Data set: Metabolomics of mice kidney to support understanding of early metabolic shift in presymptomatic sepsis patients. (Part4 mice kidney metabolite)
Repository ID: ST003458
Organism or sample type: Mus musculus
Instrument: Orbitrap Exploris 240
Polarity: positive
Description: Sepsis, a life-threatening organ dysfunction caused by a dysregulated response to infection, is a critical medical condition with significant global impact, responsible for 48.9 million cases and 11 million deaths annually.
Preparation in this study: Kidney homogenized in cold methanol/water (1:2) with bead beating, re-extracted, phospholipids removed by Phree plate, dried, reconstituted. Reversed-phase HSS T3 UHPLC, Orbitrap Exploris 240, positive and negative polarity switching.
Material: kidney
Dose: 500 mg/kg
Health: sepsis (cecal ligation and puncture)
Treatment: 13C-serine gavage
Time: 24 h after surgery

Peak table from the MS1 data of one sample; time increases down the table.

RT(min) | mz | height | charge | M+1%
6.77 | 554.306 | 6.7e5 | - | -
6.77 | 522.292 | 6.4e5 | - | -
6.77 | 193.143 | 5.9e5 | - | -
6.78 | 472.783 | 2.4e6 | - | -
6.78 | 281.150 | 2.2e6 | - | -
6.78 | 352.197 | 2.2e6 | - | -
6.78 | 417.234 | 1.6e6 | - | -
6.78 | 799.760 | 1.4e6 | 3 | 105
6.78 | 516.267 | 9.2e5 | - | -
6.78 | 680.325 | 8.8e5 | 2 | 92
6.78 | 670.734 | 7.6e5 | 3 | 103
6.78 | 187.096 | 7.0e5 | - | -
6.78 | 614.352 | 6.1e5 | - | -
6.78 | 688.863 | 5.7e5 | 2 | 102
6.78 | 796.432 | 5.4e5 | - | -
6.78 | 604.847 | 4.7e5 | - | -
6.79 | 812.700 | 3.6e6 | 2 | 151
6.79 | 650.762 | 3.6e6 | - | -
6.79 | 650.361 | 2.4e6 | - | -
6.79 | 650.962 | 2.3e6 | - | -
6.79 | 437.240 | 2.3e6 | - | -
6.79 | 558.658 | 2.0e6 | 3 | 80
6.79 | 694.914 | 1.9e6 | - | -
6.79 | 626.285 | 1.7e6 | 2 | 63
6.79 | 564.360 | 1.7e6 | - | -
6.79 | 695.165 | 1.4e6 | - | -
6.79 | 746.392 | 1.2e6 | 1 | 34
6.79 | 798.444 | 1.1e6 | 2 | 131
6.79 | 639.358 | 1.0e6 | - | -
6.79 | 639.157 | 9.7e5 | - | -
6.79 | 848.393 | 9.4e5 | 2 | 73
6.79 | 459.222 | 9.1e5 | - | -
6.79 | 504.319 | 8.4e5 | - | -
6.79 | 694.388 | 7.4e5 | - | -
6.79 | 421.245 | 7.4e5 | - | -
6.79 | 721.701 | 6.7e5 | - | -
6.79 | 542.300 | 6.6e5 | - | -
6.79 | 721.032 | 5.8e5 | - | -
6.79 | 702.843 | 5.0e5 | - | -
6.79 | 500.356 | 4.9e5 | - | -
